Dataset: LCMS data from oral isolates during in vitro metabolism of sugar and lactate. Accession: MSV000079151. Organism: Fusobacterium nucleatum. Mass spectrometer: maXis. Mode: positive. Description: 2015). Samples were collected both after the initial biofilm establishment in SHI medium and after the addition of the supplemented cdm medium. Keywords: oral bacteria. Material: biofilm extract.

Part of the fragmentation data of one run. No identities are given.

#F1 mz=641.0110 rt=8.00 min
| m/z | rel. int. |
|---|---|
| 269.126 | 100 |
| 466.071 | 92 |
| 128.957 | 86 |
| 429.334 | 84 |
| 217.892 | 78 |
| 509.276 | 76 |
| 562.230 | 75 |
| 545.816 | 74 |
| 271.111 | 72 |
| 448.243 | 72 |
| 418.240 | 71 |
| 287.139 | 68 |
| 327.133 | 68 |
| 451.265 | 68 |

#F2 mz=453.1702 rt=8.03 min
| m/z | rel. int. |
|---|---|
| 453.164 | 100 |
| 300.036 | 18 |
| 298.043 | 18 |
| 359.255 | 15 |
| 246.988 | 14 |
| 299.972 | 14 |
| 173.070 | 14 |
| 215.110 | 13 |
| 385.438 | 13 |
| 451.320 | 13 |
| 207.133 | 13 |
| 193.087 | 12 |
| 280.018 | 12 |
| 422.483 | 12 |

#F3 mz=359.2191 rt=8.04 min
| m/z | rel. int. |
|---|---|
| 359.220 | 100 |
| 350.803 | 18 |
| 357.208 | 17 |
| 266.890 | 16 |
| 340.010 | 15 |
| 172.119 | 14 |
| 243.907 | 14 |
| 317.160 | 13 |
| 303.154 | 13 |
| 336.840 | 13 |
| 268.990 | 12 |
| 357.153 | 12 |
| 185.055 | 11 |
| 267.268 | 11 |

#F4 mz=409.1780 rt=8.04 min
| m/z | rel. int. |
|---|---|
| 409.176 | 100 |
| 212.017 | 32 |
| 236.055 | 26 |
| 254.061 | 24 |
| 169.968 | 21 |
| 341.236 | 19 |
| 214.015 | 18 |
| 116.055 | 16 |
| 238.054 | 16 |
| 369.015 | 16 |
| 378.998 | 16 |
| 365.034 | 16 |
| 194.003 | 15 |
| 134.923 | 15 |

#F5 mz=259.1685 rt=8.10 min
| m/z | rel. int. |
|---|---|
| 259.165 | 100 |
| 200.098 | 15 |
| 180.065 | 13 |
| 197.981 | 13 |
| 165.976 | 12 |
| 201.088 | 12 |
| 213.095 | 12 |
| 233.193 | 12 |
| 193.992 | 12 |
| 237.909 | 12 |
| 184.951 | 11 |
| 219.084 | 10 |
| 240.266 | 10 |
| 242.161 | 10 |

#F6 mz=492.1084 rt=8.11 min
| m/z | rel. int. |
|---|---|
| 204.085 | 100 |
| 492.101 | 25 |
| 341.230 | 22 |
| 310.223 | 16 |
| 381.082 | 16 |
| 419.869 | 15 |
| 165.090 | 15 |
| 353.118 | 15 |
| 205.084 | 14 |
| 206.083 | 14 |
| 445.147 | 14 |
| 449.208 | 13 |
| 101.950 | 13 |
| 490.296 | 13 |

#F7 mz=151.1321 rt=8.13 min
| m/z | rel. int. |
|---|---|
| 135.104 | 100 |
| 151.130 | 34 |
| 134.097 | 29 |
| 136.108 | 11 |
| 120.081 | 11 |
| 121.085 | 4 |
| 95.073 | 3 |
| 115.054 | 3 |
| 148.111 | 2 |
| 104.047 | 2 |
| 108.076 | 2 |
| 132.003 | 2 |
| 90.977 | 2 |
| 134.939 | 2 |

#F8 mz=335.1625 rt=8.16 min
| m/z | rel. int. |
|---|---|
| 335.161 | 100 |
| 123.117 | 21 |
| 192.965 | 12 |
| 284.018 | 11 |
| 175.111 | 11 |
| 123.084 | 10 |
| 293.688 | 10 |
| 171.117 | 10 |
| 223.938 | 10 |
| 223.980 | 10 |
| 299.205 | 10 |
| 147.115 | 10 |
| 141.180 | 10 |
| 161.062 | 10 |

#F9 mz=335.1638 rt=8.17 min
| m/z | rel. int. |
|---|---|
| 335.159 | 100 |
| 243.215 | 9 |
| 266.208 | 8 |
| 149.130 | 7 |
| 149.108 | 7 |
| 304.974 | 7 |
| 326.043 | 7 |
| 258.869 | 7 |
| 107.087 | 6 |
| 253.977 | 6 |
| 296.159 | 6 |
| 307.234 | 6 |
| 210.994 | 6 |
| 250.944 | 6 |

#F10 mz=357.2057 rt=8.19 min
| m/z | rel. int. |
|---|---|
| 357.205 | 100 |
| 355.190 | 40 |
| 176.948 | 19 |
| 262.961 | 14 |
| 290.172 | 13 |
| 155.062 | 13 |
| 167.096 | 12 |
| 162.896 | 12 |
| 201.048 | 12 |
| 226.950 | 12 |
| 339.199 | 11 |
| 135.087 | 11 |
| 222.924 | 11 |
| 296.183 | 11 |

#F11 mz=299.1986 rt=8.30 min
| m/z | rel. int. |
|---|---|
| 282.279 | 100 |
| 283.285 | 35 |
| 113.095 | 13 |
| 119.085 | 9 |
| 277.111 | 8 |
| 166.954 | 8 |
| 227.965 | 8 |
| 100.079 | 8 |
| 169.098 | 8 |
| 217.161 | 8 |
| 287.007 | 7 |
| 297.148 | 7 |
| 210.137 | 7 |
| 171.078 | 7 |

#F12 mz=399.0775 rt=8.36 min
| m/z | rel. int. |
|---|---|
| 399.074 | 100 |
| 179.002 | 51 |
| 105.034 | 24 |
| 160.993 | 22 |
| 371.086 | 22 |
| 149.061 | 20 |
| 136.116 | 17 |
| 357.203 | 15 |
| 358.196 | 14 |
| 181.011 | 14 |
| 197.012 | 14 |
| 395.303 | 13 |
| 268.056 | 13 |
| 247.132 | 13 |

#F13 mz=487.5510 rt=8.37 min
| m/z | rel. int. |
|---|---|
| 334.093 | 100 |
| 487.548 | 97 |
| 475.100 | 41 |
| 267.056 | 21 |
| 179.001 | 20 |
| 173.084 | 17 |
| 249.046 | 16 |
| 197.134 | 16 |
| 215.029 | 16 |
| 337.104 | 16 |
| 353.990 | 14 |
| 334.142 | 14 |
| 306.941 | 13 |
| 105.034 | 13 |

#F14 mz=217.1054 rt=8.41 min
| m/z | rel. int. |
|---|---|
| 197.013 | 100 |
| 105.033 | 75 |
| 217.103 | 58 |
| 215.019 | 50 |
| 160.990 | 49 |
| 179.000 | 38 |
| 195.047 | 34 |
| 198.015 | 28 |
| 204.056 | 24 |
| 186.045 | 17 |
| 177.041 | 17 |
| 179.041 | 15 |
| 155.968 | 15 |
| 92.999 | 14 |

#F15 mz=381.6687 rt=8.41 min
| m/z | rel. int. |
|---|---|
| 381.666 | 100 |
| 149.059 | 71 |
| 365.297 | 71 |
| 204.085 | 69 |
| 238.071 | 65 |
| 233.099 | 64 |
| 329.051 | 64 |
| 125.081 | 60 |
| 197.011 | 59 |
| 348.180 | 57 |
| 238.963 | 55 |
| 343.141 | 55 |
| 127.106 | 55 |
| 322.306 | 55 |

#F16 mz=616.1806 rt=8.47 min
| m/z | rel. int. |
|---|---|
| 616.176 | 100 |
| 557.164 | 53 |
| 558.157 | 24 |
| 556.164 | 18 |
| 337.101 | 16 |
| 559.160 | 15 |
| 496.206 | 15 |
| 456.170 | 10 |
| 512.195 | 10 |
| 99.987 | 10 |
| 128.952 | 10 |
| 258.943 | 9 |
| 323.032 | 9 |
| 445.655 | 9 |

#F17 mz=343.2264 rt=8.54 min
| m/z | rel. int. |
|---|---|
| 343.222 | 100 |
| 341.207 | 30 |
| 326.303 | 25 |
| 309.236 | 11 |
| 207.107 | 11 |
| 280.960 | 10 |
| 325.232 | 10 |
| 262.974 | 9 |
| 225.170 | 9 |
| 284.179 | 9 |
| 320.119 | 9 |
| 292.271 | 9 |
| 305.149 | 8 |
| 163.074 | 8 |

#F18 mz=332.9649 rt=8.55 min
| m/z | rel. int. |
|---|---|
| 166.986 | 100 |
| 332.962 | 69 |
| 253.169 | 16 |
| 246.057 | 16 |
| 307.876 | 15 |
| 299.208 | 14 |
| 305.210 | 14 |
| 195.138 | 13 |
| 160.986 | 13 |
| 121.098 | 13 |
| 273.252 | 13 |
| 253.115 | 12 |
| 219.137 | 12 |
| 288.936 | 12 |

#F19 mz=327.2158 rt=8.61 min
| m/z | rel. int. |
|---|---|
| 327.212 | 100 |
| 306.993 | 11 |
| 297.156 | 10 |
| 109.103 | 9 |
| 285.216 | 9 |
| 285.263 | 9 |
| 282.283 | 8 |
| 145.018 | 8 |
| 170.098 | 8 |
| 105.064 | 8 |
| 278.946 | 8 |
| 318.182 | 7 |
| 191.141 | 7 |
| 281.194 | 7 |

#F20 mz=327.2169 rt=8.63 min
| m/z | rel. int. |
|---|---|
| 327.215 | 100 |
| 193.103 | 16 |
| 107.085 | 14 |
| 123.112 | 13 |
| 221.124 | 13 |
| 145.937 | 11 |
| 325.163 | 11 |
| 185.128 | 11 |
| 216.974 | 11 |
| 257.076 | 10 |
| 270.142 | 10 |
| 284.179 | 10 |
| 162.946 | 10 |
| 102.089 | 10 |

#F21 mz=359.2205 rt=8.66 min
| m/z | rel. int. |
|---|---|
| 359.217 | 100 |
| 357.202 | 15 |
| 187.113 | 15 |
| 306.916 | 14 |
| 278.929 | 13 |
| 179.081 | 13 |
| 234.959 | 13 |
| 283.217 | 12 |
| 337.962 | 12 |
| 351.952 | 12 |
| 299.160 | 12 |
| 142.161 | 11 |
| 238.984 | 11 |
| 312.116 | 11 |

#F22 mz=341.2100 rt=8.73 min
| m/z | rel. int. |
|---|---|
| 341.208 | 100 |
| 326.302 | 67 |
| 339.191 | 26 |
| 282.277 | 18 |
| 245.196 | 16 |
| 306.899 | 13 |
| 324.288 | 13 |
| 245.960 | 12 |
| 309.281 | 12 |
| 242.923 | 12 |
| 282.704 | 12 |
| 311.160 | 11 |
| 339.231 | 11 |
| 132.906 | 11 |

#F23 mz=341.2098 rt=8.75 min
| m/z | rel. int. |
|---|---|
| 341.209 | 100 |
| 326.303 | 36 |
| 339.189 | 33 |
| 133.101 | 14 |
| 261.221 | 14 |
| 125.064 | 13 |
| 233.087 | 13 |
| 107.083 | 12 |
| 283.167 | 12 |
| 304.241 | 12 |
| 142.931 | 12 |
| 230.904 | 12 |
| 299.164 | 12 |
| 338.336 | 12 |

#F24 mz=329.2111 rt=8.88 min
| m/z | rel. int. |
|---|---|
| 289.153 | 100 |
| 329.207 | 91 |
| 327.192 | 20 |
| 190.977 | 19 |
| 290.152 | 18 |
| 297.060 | 17 |
| 191.186 | 15 |
| 274.269 | 14 |
| 301.128 | 13 |
| 205.101 | 13 |
| 254.075 | 12 |
| 290.073 | 11 |
| 199.963 | 11 |
| 201.961 | 11 |

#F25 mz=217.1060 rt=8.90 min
| m/z | rel. int. |
|---|---|
| 217.104 | 100 |
| 137.009 | 12 |
| 205.101 | 12 |
| 206.103 | 11 |
| 135.108 | 10 |
| 188.094 | 10 |
| 197.106 | 9 |
| 154.936 | 8 |
| 160.991 | 8 |
| 128.984 | 8 |
| 130.067 | 7 |
| 143.078 | 7 |
| 160.114 | 6 |
| 136.932 | 5 |

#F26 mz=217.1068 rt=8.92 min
| m/z | rel. int. |
|---|---|
| 217.105 | 100 |
| 174.093 | 15 |
| 174.984 | 14 |
| 205.098 | 13 |
| 133.101 | 12 |
| 179.003 | 12 |
| 176.980 | 11 |
| 192.998 | 11 |
| 181.097 | 11 |
| 100.996 | 10 |
| 176.930 | 10 |
| 215.134 | 7 |
| 136.109 | 6 |
| 174.054 | 5 |

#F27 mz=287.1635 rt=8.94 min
| m/z | rel. int. |
|---|---|
| 287.161 | 100 |
| 285.182 | 10 |
| 261.221 | 10 |
| 128.064 | 9 |
| 136.929 | 9 |
| 157.105 | 7 |
| 261.955 | 7 |
| 219.110 | 7 |
| 245.948 | 7 |
| 251.992 | 6 |
| 285.221 | 6 |
| 151.069 | 6 |
| 163.043 | 6 |
| 171.117 | 6 |

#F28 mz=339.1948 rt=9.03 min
| m/z | rel. int. |
|---|---|
| 339.193 | 100 |
| 337.274 | 28 |
| 324.288 | 22 |
| 204.086 | 18 |
| 329.192 | 16 |
| 337.178 | 15 |
| 292.941 | 12 |
| 301.215 | 12 |
| 278.979 | 11 |
| 201.074 | 11 |
| 180.982 | 11 |
| 170.972 | 10 |
| 190.969 | 10 |
| 307.178 | 10 |

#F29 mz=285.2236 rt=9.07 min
| m/z | rel. int. |
|---|---|
| 136.931 | 100 |
| 154.942 | 77 |
| 192.958 | 30 |
| 118.920 | 25 |
| 256.131 | 20 |
| 187.147 | 19 |
| 228.975 | 18 |
| 256.149 | 18 |
| 210.968 | 16 |
| 285.220 | 15 |
| 264.755 | 15 |
| 265.121 | 15 |
| 229.033 | 14 |
| 206.066 | 14 |

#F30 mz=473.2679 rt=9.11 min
| m/z | rel. int. |
|---|---|
| 433.235 | 100 |
| 313.273 | 96 |
| 194.998 | 45 |
| 405.159 | 35 |
| 434.249 | 31 |
| 449.192 | 27 |
| 423.175 | 24 |
| 431.209 | 24 |
| 274.141 | 23 |
| 435.816 | 23 |
| 197.959 | 22 |
| 172.953 | 21 |
| 175.105 | 21 |
| 392.156 | 21 |

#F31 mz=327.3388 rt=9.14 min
| m/z | rel. int. |
|---|---|
| 327.337 | 100 |
| 282.275 | 74 |
| 312.319 | 44 |
| 325.212 | 33 |
| 325.321 | 31 |
| 312.232 | 22 |
| 106.087 | 19 |
| 140.901 | 18 |
| 172.924 | 18 |
| 283.275 | 18 |
| 209.094 | 17 |
| 230.118 | 17 |
| 267.186 | 17 |
| 262.922 | 17 |

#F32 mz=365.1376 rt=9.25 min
| m/z | rel. int. |
|---|---|
| 365.135 | 100 |
| 325.216 | 18 |
| 188.917 | 7 |
| 292.104 | 7 |
| 344.691 | 7 |
| 349.274 | 7 |
| 259.923 | 7 |
| 339.185 | 6 |
| 323.190 | 5 |
| 324.209 | 5 |
| 115.091 | 5 |
| 233.150 | 5 |
| 264.270 | 5 |
| 265.267 | 5 |

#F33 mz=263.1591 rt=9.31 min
| m/z | rel. int. |
|---|---|
| 263.157 | 100 |
| 151.032 | 57 |
| 207.094 | 28 |
| 261.131 | 14 |
| 152.034 | 10 |
| 163.035 | 8 |
| 208.098 | 6 |
| 209.089 | 5 |
| 124.020 | 5 |
| 153.034 | 4 |
| 210.951 | 4 |
| 136.024 | 4 |
| 214.087 | 3 |
| 195.117 | 3 |

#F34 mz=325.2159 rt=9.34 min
| m/z | rel. int. |
|---|---|
| 325.215 | 100 |
| 310.311 | 95 |
| 309.260 | 26 |
| 285.269 | 24 |
| 285.132 | 21 |
| 100.076 | 21 |
| 275.074 | 20 |
| 303.277 | 20 |
| 136.932 | 20 |
| 294.169 | 19 |
| 128.955 | 18 |
| 282.333 | 18 |
| 277.094 | 18 |
| 172.953 | 18 |

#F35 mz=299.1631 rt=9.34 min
| m/z | rel. int. |
|---|---|
| 299.161 | 100 |
| 136.930 | 22 |
| 231.140 | 18 |
| 176.946 | 15 |
| 154.978 | 14 |
| 246.160 | 13 |
| 185.101 | 13 |
| 184.085 | 12 |
| 111.116 | 12 |
| 178.131 | 12 |
| 107.085 | 12 |
| 169.103 | 12 |
| 187.939 | 12 |
| 261.128 | 12 |

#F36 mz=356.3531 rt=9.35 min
| m/z | rel. int. |
|---|---|
| 356.351 | 100 |
| 196.983 | 6 |
| 338.344 | 6 |
| 227.085 | 5 |
| 237.134 | 5 |
| 299.158 | 5 |
| 313.221 | 5 |
| 354.215 | 4 |
| 294.312 | 4 |
| 256.932 | 4 |
| 202.165 | 4 |
| 299.194 | 4 |
| 311.002 | 4 |
| 146.055 | 3 |

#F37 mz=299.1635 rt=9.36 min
| m/z | rel. int. |
|---|---|
| 299.162 | 100 |
| 261.127 | 13 |
| 283.205 | 11 |
| 171.078 | 10 |
| 287.159 | 10 |
| 189.037 | 9 |
| 257.135 | 9 |
| 297.276 | 9 |
| 270.168 | 9 |
| 138.912 | 8 |
| 118.925 | 8 |
| 134.011 | 8 |
| 145.102 | 8 |
| 246.950 | 8 |

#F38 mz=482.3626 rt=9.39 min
| m/z | rel. int. |
|---|---|
| 482.360 | 100 |
| 104.107 | 46 |
| 339.292 | 21 |
| 462.290 | 20 |
| 480.298 | 19 |
| 214.045 | 18 |
| 94.042 | 16 |
| 411.487 | 16 |
| 256.967 | 16 |
| 203.108 | 15 |
| 374.803 | 14 |
| 98.984 | 14 |
| 165.008 | 14 |
| 155.013 | 14 |

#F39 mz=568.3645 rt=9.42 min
| m/z | rel. int. |
|---|---|
| 294.240 | 100 |
| 295.243 | 43 |
| 568.358 | 17 |
| 146.082 | 11 |
| 296.246 | 7 |
| 164.090 | 5 |
| 357.172 | 3 |
| 435.671 | 3 |
| 138.095 | 3 |
| 551.672 | 3 |
| 301.210 | 3 |
| 451.224 | 3 |
| 482.260 | 3 |
| 524.642 | 3 |

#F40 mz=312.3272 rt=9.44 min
| m/z | rel. int. |
|---|---|
| 312.326 | 100 |
| 291.236 | 19 |
| 300.728 | 13 |
| 270.166 | 12 |
| 135.048 | 11 |
| 149.055 | 11 |
| 300.238 | 11 |
| 310.197 | 11 |
| 113.983 | 10 |
| 158.100 | 10 |
| 286.148 | 10 |
| 157.106 | 10 |
| 291.128 | 10 |
| 271.157 | 9 |

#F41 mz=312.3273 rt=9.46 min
| m/z | rel. int. |
|---|---|
| 312.325 | 100 |
| 291.842 | 14 |
| 160.038 | 13 |
| 292.989 | 13 |
| 97.098 | 11 |
| 271.170 | 10 |
| 106.068 | 9 |
| 256.253 | 9 |
| 279.135 | 9 |
| 292.203 | 9 |
| 196.216 | 9 |
| 294.308 | 9 |
| 169.106 | 8 |
| 264.908 | 8 |

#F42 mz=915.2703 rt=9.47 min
| m/z | rel. int. |
|---|---|
| 294.239 | 100 |
| 644.009 | 22 |
| 295.245 | 21 |
| 645.007 | 7 |
| 718.112 | 6 |
| 657.539 | 5 |
| 220.944 | 5 |
| 291.230 | 5 |
| 226.953 | 5 |
| 563.887 | 5 |
| 860.651 | 5 |
| 232.121 | 5 |
| 582.008 | 5 |
| 142.097 | 5 |

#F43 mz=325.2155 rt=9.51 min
| m/z | rel. int. |
|---|---|
| 285.122 | 100 |
| 229.072 | 94 |
| 145.020 | 90 |
| 279.907 | 83 |
| 282.016 | 83 |
| 271.150 | 81 |
| 299.108 | 79 |
| 275.953 | 77 |
| 250.872 | 76 |
| 272.144 | 72 |
| 167.140 | 69 |
| 266.928 | 69 |
| 284.269 | 69 |
| 305.259 | 69 |

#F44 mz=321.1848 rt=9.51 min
| m/z | rel. int. |
|---|---|
| 304.236 | 100 |
| 319.227 | 63 |
| 109.103 | 62 |
| 303.228 | 61 |
| 111.078 | 59 |
| 272.910 | 58 |
| 310.202 | 58 |
| 272.216 | 54 |
| 151.096 | 53 |
| 277.104 | 52 |
| 252.944 | 52 |
| 277.873 | 52 |
| 142.094 | 51 |
| 285.210 | 50 |

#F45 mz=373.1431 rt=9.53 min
| m/z | rel. int. |
|---|---|
| 373.140 | 100 |
| 172.113 | 24 |
| 168.048 | 20 |
| 271.131 | 12 |
| 309.957 | 9 |
| 136.942 | 8 |
| 315.196 | 8 |
| 339.004 | 8 |
| 283.944 | 8 |
| 149.123 | 8 |
| 319.294 | 8 |
| 283.203 | 7 |
| 153.944 | 7 |
| 304.126 | 7 |

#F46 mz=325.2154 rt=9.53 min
| m/z | rel. int. |
|---|---|
| 325.212 | 100 |
| 323.198 | 17 |
| 183.036 | 14 |
| 285.276 | 11 |
| 309.197 | 11 |
| 165.080 | 10 |
| 254.933 | 10 |
| 169.990 | 9 |
| 285.139 | 9 |
| 323.268 | 9 |
| 282.293 | 9 |
| 198.912 | 9 |
| 280.880 | 9 |
| 309.243 | 9 |

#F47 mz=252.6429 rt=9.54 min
| m/z | rel. int. |
|---|---|
| 136.931 | 100 |
| 154.941 | 33 |
| 118.919 | 28 |
| 172.953 | 23 |
| 140.925 | 14 |
| 211.130 | 13 |
| 191.174 | 12 |
| 192.190 | 12 |
| 236.830 | 11 |
| 149.033 | 10 |
| 160.995 | 10 |
| 227.145 | 10 |
| 158.955 | 10 |
| 211.929 | 9 |

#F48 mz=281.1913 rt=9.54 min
| m/z | rel. int. |
|---|---|
| 224.129 | 100 |
| 114.995 | 91 |
| 136.932 | 86 |
| 168.914 | 86 |
| 199.115 | 85 |
| 118.927 | 84 |
| 171.118 | 84 |
| 176.150 | 83 |
| 197.097 | 79 |
| 205.098 | 78 |
| 262.116 | 77 |
| 147.079 | 76 |
| 216.977 | 76 |
| 265.173 | 72 |

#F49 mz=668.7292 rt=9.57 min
| m/z | rel. int. |
|---|---|
| 365.135 | 100 |
| 366.135 | 28 |
| 668.721 | 12 |
| 625.040 | 9 |
| 367.144 | 8 |
| 546.276 | 7 |
| 325.208 | 7 |
| 326.212 | 5 |
| 640.051 | 5 |
| 639.364 | 4 |
| 648.871 | 4 |
| 229.099 | 4 |
| 667.034 | 4 |
| 327.230 | 4 |

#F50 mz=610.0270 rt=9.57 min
| m/z | rel. int. |
|---|---|
| 610.024 | 100 |
| 608.010 | 14 |
| 243.153 | 14 |
| 581.348 | 13 |
| 608.350 | 12 |
| 581.007 | 12 |
| 169.124 | 10 |
| 291.235 | 10 |
| 595.674 | 10 |
| 397.268 | 9 |
| 366.138 | 9 |
| 495.256 | 9 |
| 177.109 | 9 |
| 257.829 | 9 |

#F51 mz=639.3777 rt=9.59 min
| m/z | rel. int. |
|---|---|
| 639.371 | 100 |
| 365.132 | 53 |
| 614.649 | 34 |
| 595.336 | 28 |
| 614.987 | 28 |
| 596.011 | 27 |
| 610.357 | 26 |
| 331.191 | 25 |
| 316.859 | 23 |
| 366.143 | 23 |
| 637.707 | 22 |
| 599.966 | 21 |
| 573.826 | 20 |
| 610.005 | 20 |

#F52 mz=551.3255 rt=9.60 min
| m/z | rel. int. |
|---|---|
| 551.318 | 100 |
| 549.667 | 37 |
| 482.256 | 27 |
| 365.137 | 26 |
| 124.082 | 25 |
| 331.204 | 25 |
| 408.762 | 25 |
| 259.160 | 24 |
| 188.102 | 23 |
| 547.756 | 23 |
| 544.059 | 23 |
| 522.299 | 22 |
| 144.077 | 22 |
| 287.840 | 21 |

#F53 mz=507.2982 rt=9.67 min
| m/z | rel. int. |
|---|---|
| 507.293 | 100 |
| 184.073 | 27 |
| 505.292 | 24 |
| 104.109 | 22 |
| 166.085 | 19 |
| 133.088 | 18 |
| 199.124 | 17 |
| 227.121 | 15 |
| 477.937 | 14 |
| 165.087 | 12 |
| 155.095 | 11 |
| 394.473 | 11 |
| 435.081 | 11 |
| 221.136 | 11 |

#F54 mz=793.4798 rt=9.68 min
| m/z | rel. int. |
|---|---|
| 793.474 | 100 |
| 749.437 | 32 |
| 749.951 | 27 |
| 454.323 | 22 |
| 133.088 | 15 |
| 750.957 | 15 |
| 365.133 | 12 |
| 790.931 | 12 |
| 757.428 | 10 |
| 750.456 | 10 |
| 431.258 | 8 |
| 757.924 | 8 |
| 401.668 | 8 |
| 366.133 | 8 |

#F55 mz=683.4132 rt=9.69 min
| m/z | rel. int. |
|---|---|
| 683.407 | 100 |
| 365.136 | 98 |
| 366.140 | 39 |
| 341.205 | 25 |
| 133.084 | 12 |
| 343.224 | 11 |
| 644.020 | 10 |
| 680.898 | 9 |
| 646.328 | 9 |
| 291.227 | 8 |
| 344.253 | 8 |
| 102.069 | 8 |
| 640.888 | 7 |
| 483.267 | 7 |

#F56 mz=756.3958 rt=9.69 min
| m/z | rel. int. |
|---|---|
| 756.386 | 100 |
| 727.448 | 12 |
| 705.932 | 12 |
| 754.883 | 11 |
| 365.134 | 10 |
| 394.338 | 9 |
| 753.885 | 9 |
| 397.268 | 9 |
| 705.410 | 8 |
| 717.443 | 8 |
| 415.146 | 8 |
| 705.987 | 8 |
| 603.848 | 8 |
| 203.117 | 8 |

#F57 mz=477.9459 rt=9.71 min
| m/z | rel. int. |
|---|---|
| 477.943 | 100 |
| 475.934 | 27 |
| 476.271 | 18 |
| 365.136 | 16 |
| 451.227 | 15 |
| 448.926 | 14 |
| 121.063 | 13 |
| 277.101 | 12 |
| 476.308 | 11 |
| 331.170 | 10 |
| 133.085 | 10 |
| 136.093 | 10 |
| 463.561 | 10 |
| 459.338 | 10 |

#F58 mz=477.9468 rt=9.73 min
| m/z | rel. int. |
|---|---|
| 477.943 | 100 |
| 476.261 | 27 |
| 188.105 | 10 |
| 450.686 | 9 |
| 177.113 | 9 |
| 231.101 | 9 |
| 161.062 | 8 |
| 193.192 | 8 |
| 228.791 | 8 |
| 146.101 | 8 |
| 189.103 | 8 |
| 331.206 | 8 |
| 433.920 | 8 |
| 472.236 | 8 |

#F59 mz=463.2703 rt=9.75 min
| m/z | rel. int. |
|---|---|
| 463.266 | 100 |
| 461.262 | 27 |
| 407.307 | 16 |
| 287.173 | 14 |
| 460.926 | 14 |
| 281.184 | 13 |
| 391.259 | 13 |
| 339.149 | 12 |
| 258.891 | 12 |
| 363.181 | 12 |
| 384.208 | 12 |
| 438.721 | 12 |
| 389.921 | 12 |
| 155.008 | 12 |

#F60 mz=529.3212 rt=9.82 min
| m/z | rel. int. |
|---|---|
| 529.315 | 100 |
| 512.954 | 12 |
| 129.052 | 11 |
| 468.993 | 11 |
| 472.474 | 11 |
| 526.591 | 11 |
| 155.097 | 10 |
| 293.156 | 10 |
| 221.112 | 9 |
| 265.167 | 9 |
| 144.077 | 9 |
| 361.882 | 9 |
| 396.892 | 9 |
| 521.252 | 9 |
